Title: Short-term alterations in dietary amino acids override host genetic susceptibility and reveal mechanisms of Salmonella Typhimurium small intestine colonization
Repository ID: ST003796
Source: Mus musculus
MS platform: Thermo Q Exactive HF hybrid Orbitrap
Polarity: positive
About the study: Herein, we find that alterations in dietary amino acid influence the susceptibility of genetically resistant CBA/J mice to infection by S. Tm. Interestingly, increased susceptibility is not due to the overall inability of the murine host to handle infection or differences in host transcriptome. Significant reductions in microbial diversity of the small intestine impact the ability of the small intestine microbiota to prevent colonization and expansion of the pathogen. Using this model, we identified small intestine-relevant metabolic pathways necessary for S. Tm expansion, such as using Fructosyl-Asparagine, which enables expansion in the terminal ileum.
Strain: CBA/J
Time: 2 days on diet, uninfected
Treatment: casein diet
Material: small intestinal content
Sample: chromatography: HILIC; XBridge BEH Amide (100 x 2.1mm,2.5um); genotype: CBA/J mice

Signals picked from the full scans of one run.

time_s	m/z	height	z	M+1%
492	198.085	1.7e6	1	6
492	437.251	2.9e6	1	21
492	391.182	5.7e5	-	-
492	586.376	5.6e5	-	-
493	293.189	8.2e5	2	32
493	435.258	4.1e5	2	45
494	642.351	8.5e5	2	65
494	585.372	2.1e6	-	-
494	334.161	8.4e5	-	-
494	390.213	5.9e5	1	21
494	521.308	5.8e5	-	-
494	509.272	1.9e6	1	27
494	473.308	1.0e6	1	22
494	692.372	5.1e5	-	-
495	229.130	4.1e5	-	-
495	869.508	6.9e5	1	44
496	261.200	6.6e5	-	-
496	405.198	3.7e6	1	17
496	97.029	3.0e6	-	-
496	345.177	1.1e6	1	15
496	558.287	6.7e5	2	52
496	415.180	5.7e5	-	-
496	179.103	1.3e6	1	13
496	460.313	1.0e6	1	25
496	678.382	6.4e5	1	38
496	377.221	5.2e5	-	-
496	393.198	8.8e5	1	18
497	249.108	3.1e6	1	11
497	385.255	1.4e6	1	20
497	278.135	5.7e5	-	-
497	534.303	4.9e5	1	30
497	551.293	4.9e5	-	-
497	343.143	4.4e5	-	-
497	668.318	4.4e5	-	-
497	349.171	4.1e5	-	-
497	364.121	2.0e6	1	14
497	357.249	1.8e6	-	-
497	633.339	5.2e5	2	41
497	127.039	2.6e6	1	8
497	389.250	1.4e6	1	20
497	179.103	1.3e6	1	12
497	109.028	9.8e5	-	-
497	664.333	7.9e5	1	30
497	365.174	7.2e5	1	15
497	218.043	6.9e5	-	-
497	431.204	5.8e5	-	-
497	499.324	4.8e5	-	-
497	349.160	4.4e5	-	-
497	342.139	3.2e6	-	-
497	163.079	2.0e6	1	14
497	522.203	1.8e6	-	-
497	446.297	1.1e6	-	-
497	663.863	1.1e6	2	61
497	690.381	7.8e5	2	79
497	319.161	7.1e5	-	-
497	96.045	5.9e5	-	-
497	99.044	4.7e5	-	-
497	243.095	4.1e5	-	-
498	163.060	1.0e6	-	-
498	301.150	8.7e5	1	18
498	216.063	2.9e6	1	6
498	532.288	1.9e6	1	27
498	126.055	5.6e5	-	-
498	545.304	4.1e5	-	-
498	269.161	2.9e6	1	16
498	414.271	1.8e6	1	22
498	623.847	1.4e6	1	29
498	488.308	9.5e5	1	25
498	260.124	5.2e5	-	-
499	347.156	1.5e6	1	19
499	516.314	1.4e6	1	23
499	434.240	1.4e6	1	25
499	501.314	1.2e6	-	-
499	617.361	8.3e5	1	34
499	441.155	6.0e5	-	-
499	416.286	8.0e5	-	-
499	523.206	4.4e5	-	-
499	442.277	8.5e5	1	22
499	528.266	4.2e5	1	23
499	624.349	1.0e6	-	-
499	480.256	6.1e5	1	23
499	821.451	4.7e5	1	41
499	486.303	4.5e5	-	-
500	375.187	1.0e6	1	16
500	402.271	8.5e5	1	22
500	383.204	5.8e5	-	-
500	458.297	5.3e5	1	36
500	458.790	4.8e5	2	54
500	219.134	3.0e6	-	-
500	531.350	4.7e5	1	29
500	177.087	1.9e6	1	7
501	159.076	1.2e6	-	-
501	373.256	6.5e5	1	22
501	292.085	6.2e5	1	10
501	445.782	9.2e5	2	47
501	371.240	8.1e5	-	-
501	541.155	7.6e5	-	-
501	454.275	6.9e5	2	52
501	388.255	6.3e5	-	-
501	474.292	7.9e5	1	27
502	306.129	8.9e5	-	-
502	251.070	8.1e5	1	11
502	417.245	7.3e5	1	19
502	410.164	1.4e6	1	19
503	732.337	2.2e6	2	76
503	340.198	1.5e6	1	19
503	481.240	5.0e5	1	27
503	231.098	3.2e6	1	10
503	205.082	1.7e6	1	8
503	388.182	1.1e6	1	16
503	901.498	4.0e5	1	46
504	188.176	3.0e6	1	10
504	326.182	1.0e6	1	16
504	564.332	7.7e5	2	51
505	539.355	4.2e5	1	27
505	397.219	5.3e5	-	-
505	277.103	1.7e6	1	12
505	314.674	9.1e5	2	26
505	351.202	4.4e5	1	23
505	579.317	4.3e5	-	-
506	354.213	1.1e6	1	23
506	361.153	4.8e5	1	25
507	288.228	1.1e6	1	14
507	360.150	3.3e6	-	-
507	558.361	2.2e6	1	27
507	302.244	1.4e6	-	-
507	515.330	9.9e5	-	-
507	375.235	6.1e5	1	16
507	218.114	2.1e6	1	9
507	428.287	5.6e5	1	24
507	473.308	1.1e6	1	23
507	400.771	6.4e5	2	45
507	925.479	5.6e5	3	145
508	403.230	1.3e6	1	18
508	589.355	8.9e5	1	31
508	332.145	6.2e5	-	-
508	535.236	5.0e5	1	22
508	361.244	2.6e6	1	18
508	365.105	2.4e6	-	-
508	333.140	8.0e5	1	14
508	374.240	1.9e6	1	18
508	187.071	9.5e5	-	-
508	235.092	7.3e5	1	11
508	230.114	4.7e5	-	-
509	560.863	4.8e5	2	76
509	187.119	4.5e5	-	-
509	204.098	3.1e6	-	-
509	282.118	4.9e5	1	13
509	252.108	1.1e6	-	-
509	234.097	9.3e5	1	11
509	186.087	7.8e5	-	-
509	641.869	5.3e5	1	13
509	490.176	4.1e5	1	20
510	278.135	1.3e6	-	-
510	116.034	1.3e6	-	-
510	74.024	7.7e5	-	-
510	416.261	5.6e5	1	21
510	476.161	2.5e6	-	-
510	402.246	7.6e5	-	-
510	88.040	2.0e6	-	-
510	348.140	1.7e6	1	16
510	363.187	1.1e6	1	14
510	707.221	4.9e5	-	-
510	420.224	4.3e5	1	25
510	287.135	1.3e6	-	-
511	641.367	7.9e5	1	29
511	319.161	6.1e5	-	-
511	361.171	4.5e5	-	-
511	823.328	4.4e5	-	-
511	322.161	1.0e6	1	14
511	601.360	6.0e5	-	-
511	477.164	4.4e5	-	-
512	417.245	1.0e6	-	-
512	312.166	6.6e5	1	15
512	351.158	4.8e5	1	19
512	400.240	2.0e6	3	59
512	345.224	1.4e6	1	18
512	548.283	4.6e5	-	-
513	389.250	5.9e5	-	-
513	287.117	4.3e5	-	-
513	488.283	7.5e5	1	22
513	646.334	4.1e5	-	-
513	398.203	4.1e5	1	22
513	602.362	6.5e5	-	-
513	446.297	5.8e5	1	20
513	520.839	4.8e5	2	57
514	441.209	5.1e5	-	-
514	458.297	5.6e5	1	32
514	343.234	1.2e6	1	18
514	205.082	8.9e5	1	8
515	306.129	5.0e5	1	16
515	384.188	2.4e6	1	17
515	306.159	1.4e6	1	11
515	163.071	1.4e6	1	7
515	278.153	1.2e6	1	12
515	144.618	5.6e5	-	-
515	383.204	5.5e5	1	19
515	484.201	4.6e5	1	22
515	581.162	4.2e5	1	20
515	517.311	1.2e6	2	46
515	439.726	9.3e5	2	33
515	455.225	6.3e5	1	21
515	416.160	5.0e5	1	21
516	288.228	1.6e6	1	18
516	462.219	1.3e6	1	23
516	877.441	1.2e6	1	46
516	490.287	5.4e5	-	-
516	428.262	4.7e5	1	20
516	439.224	1.9e6	-	-
516	439.142	9.4e5	-	-
516	554.308	7.2e5	2	52
516	802.466	6.8e5	1	38
516	471.292	4.3e5	1	22
516	472.277	3.9e5	-	-
517	207.098	1.9e6	1	9
517	434.187	1.3e6	1	16
517	401.737	7.5e5	2	40
517	729.882	6.2e5	2	72
517	585.330	4.9e5	2	58
517	347.229	2.1e6	1	15
517	513.294	6.7e5	2	54
517	598.281	6.6e5	-	-
518	168.077	5.1e5	-	-
518	446.261	1.2e6	-	-
518	331.161	8.7e5	-	-
518	389.239	2.4e6	-	-
518	451.230	4.4e5	1	21
519	639.309	4.2e5	-	-
519	170.092	8.4e5	1	9
519	488.308	4.9e5	1	29
519	390.243	4.2e5	-	-
519	187.126	7.3e5	2	22
520	248.124	1.4e6	1	10
520	235.092	1.4e6	1	11
520	234.108	3.8e6	1	9
520	375.235	2.4e6	1	14
520	373.244	1.2e6	1	21
520	418.266	1.1e6	1	22
520	256.090	8.1e5	1	9
520	332.156	3.1e6	1	13
520	388.255	1.0e6	1	18
520	190.082	9.4e5	1	9
520	591.273	5.7e5	-	-
520	212.064	4.9e5	-	-
520	216.098	4.2e5	-	-
520	599.291	4.5e5	2	71
521	349.190	4.5e5	1	18
521	374.240	1.9e6	1	17
522	402.246	9.9e5	1	17
522	460.276	8.3e5	1	21
522	262.103	2.2e6	-	-
522	361.244	1.8e6	1	18
522	284.085	4.6e5	-	-
522	416.261	2.7e6	-	-
522	402.271	1.2e6	-	-
523	592.312	8.8e5	1	21
523	319.140	7.1e5	-	-
523	417.265	4.7e5	-	-
523	338.182	3.2e6	1	17
524	189.135	1.2e6	1	9
524	345.224	8.3e5	1	17
524	185.129	6.8e5	-	-
524	369.249	6.7e5	1	19
524	179.129	1.9e6	2	20
524	357.249	1.8e6	1	19
524	356.193	1.3e6	1	17
524	572.340	4.5e5	2	55
524	404.250	4.2e5	1	23
525	432.282	4.0e5	1	23
525	161.128	2.6e6	1	7
525	188.139	1.0e6	1	10
525	126.091	6.7e5	1	9
525	417.245	6.2e5	1	22
525	143.118	4.6e5	1	10
526	1008.023	7.8e5	2	61
527	278.153	1.5e6	1	13
527	331.209	8.8e5	1	17
527	423.224	8.6e5	1	22
527	1007.521	7.1e5	-	-
527	84.081	4.1e5	-	-
527	130.086	6.7e5	-	-
527	445.277	4.5e5	1	17
527	176.148	2.5e6	1	4
528	189.160	3.5e6	-	-
528	484.251	6.2e5	-	-
528	255.145	2.1e6	1	13
528	351.176	1.6e6	1	16
529	163.071	1.1e6	-	-
529	873.413	5.2e5	3	157
529	276.119	3.7e6	1	11
529	308.091	1.4e6	-	-
529	258.108	5.9e5	1	15
529	311.179	4.1e5	-	-
529	204.098	2.2e6	1	8
529	235.092	9.0e5	-	-
529	226.080	5.0e5	-	-
530	310.176	2.5e6	-	-
530	571.345	5.7e5	1	26
530	217.082	5.1e5	-	-
530	331.234	8.9e5	1	18
530	272.135	5.3e5	1	11
530	326.182	9.0e5	-	-
531	527.753	2.5e6	2	50
531	347.229	2.4e6	-	-
531	205.082	2.1e6	-	-
532	190.163	2.1e6	1	5
532	312.166	8.1e5	1	16
532	369.188	4.5e5	1	17
532	360.150	2.4e6	1	12
532	381.213	6.0e5	1	21
532	812.789	5.4e5	-	-
533	234.108	1.1e6	1	9
533	415.193	5.3e5	1	18
533	221.077	4.3e5	-	-
534	249.108	1.7e6	1	10
534	490.287	4.4e5	-	-
534	556.236	1.2e6	-	-
534	813.123	4.2e5	-	-
534	275.135	2.6e6	1	11
534	347.156	1.5e6	1	16
534	389.239	1.5e6	1	19
534	264.119	5.0e5	1	11
535	812.454	4.2e5	-	-
535	472.288	9.5e5	1	20
535	444.258	4.6e5	2	67
535	435.228	1.1e6	1	15
535	383.203	7.0e5	1	18
535	318.221	6.3e5	-	-
535	457.240	5.7e5	1	23
536	349.190	6.7e5	1	16
536	418.266	1.5e6	1	18
536	378.150	5.0e5	-	-
536	406.145	8.5e5	1	18
536	305.145	5.1e5	1	15
537	248.088	4.6e5	1	10
537	309.129	5.3e5	1	13
538	303.203	3.7e6	1	15
538	161.128	2.9e6	1	8
538	663.311	2.0e6	2	68
538	319.125	4.8e5	-	-
538	450.238	4.6e5	1	21
538	531.314	2.4e6	1	24
538	586.853	1.6e6	2	60
538	531.289	7.4e5	1	20
538	445.277	7.2e5	1	18
538	518.282	4.1e5	1	27
539	425.239	6.1e5	1	29
539	161.128	3.1e6	1	7
539	476.271	3.1e6	1	22
539	375.235	3.1e6	1	17
539	519.314	5.4e5	-	-
539	417.245	4.9e5	1	21
539	587.340	4.8e5	-	-
539	706.355	4.7e5	-	-
539	364.121	3.7e6	-	-
539	587.856	4.1e5	-	-
540	778.372	7.9e5	1	46
540	331.209	5.0e5	-	-
540	474.292	4.1e5	1	16
540	365.125	5.1e5	1	23
540	389.690	1.5e6	2	43
541	527.158	2.6e6	1	20
541	361.208	1.2e6	-	-
541	601.366	8.5e5	1	29
541	475.287	6.0e5	-	-
541	290.207	4.4e5	1	19
542	488.728	1.7e6	2	45
542	184.073	1.9e6	-	-
542	453.209	6.9e5	-	-
542	410.725	6.5e5	1	11
543	262.103	7.6e5	-	-
543	433.204	4.8e5	1	17
543	401.178	1.1e6	1	16
543	341.218	5.2e5	-	-
543	336.140	5.2e5	1	15
543	356.193	4.5e5	1	20
543	193.082	9.5e5	1	7
543	234.108	9.0e5	-	-
543	361.244	8.5e5	1	18
543	310.113	5.2e5	-	-
543	371.229	5.0e5	-	-
544	345.224	8.8e5	-	-
544	190.082	8.0e5	1	8
544	403.255	5.1e5	1	22
544	375.224	2.6e6	-	-
544	292.114	7.8e5	1	13
545	273.169	6.3e5	-	-
545	440.225	2.4e6	1	20
545	376.227	4.3e5	1	10
545	444.281	1.7e6	1	22
545	333.140	8.1e5	1	14
545	283.101	5.2e5	-	-
545	616.238	4.4e5	1	35
545	503.282	4.4e5	1	20
545	326.182	4.0e5	1	15
546	261.119	2.8e6	1	10
546	191.066	9.1e5	-	-
546	507.784	6.1e5	2	59
546	471.292	4.7e5	-	-
546	389.239	1.2e6	1	18
